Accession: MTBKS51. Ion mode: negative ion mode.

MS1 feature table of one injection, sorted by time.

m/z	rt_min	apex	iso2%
708.476	15.75	4.9e1	-
697.484	15.75	3.6e1	-
287.781	15.75	1.2e1	-
681.436	15.75	4.4e1	-
114.939	15.75	3.8e1	-
102.933	15.77	1.9e1	-
276.786	15.77	1.8e1	-
160.918	15.77	1.1e1	-
396.269	15.78	1.1e1	-
685.476	15.79	4.0e1	-
184.862	15.79	3.4e1	-
174.863	15.79	2.2e1	-
141.929	15.79	1.1e1	-
965.779	15.80	5.3e1	-
816.514	15.80	2.4e1	-
509.338	15.80	1.1e1	-
368.972	15.81	7.1e0	-
357.159	15.81	4.2e1	-
293.184	15.81	2.6e1	-
145.929	15.81	1.4e1	-
871.653	15.81	1.3e1	-
980.768	15.82	2.4e1	-
615.398	15.82	1.5e1	-
376.711	15.82	9.1e0	-
925.212	15.83	4.4e1	-
429.086	15.83	2.6e1	-
198.864	15.83	2.1e1	-
114.936	15.84	4.2e1	-
201.856	15.84	3.4e1	-
979.796	15.84	3.2e1	-
283.782	15.84	2.1e1	-
573.443	15.84	1.3e1	-
1120.867	15.85	3.4e1	-
218.832	15.85	1.9e1	-
359.150	15.85	1.6e1	-
501.120	15.85	8.3e0	-
681.448	15.86	5.3e1	-
174.865	15.86	2.7e1	-
1001.250	15.86	2.1e1	-
709.482	15.86	4.4e1	-
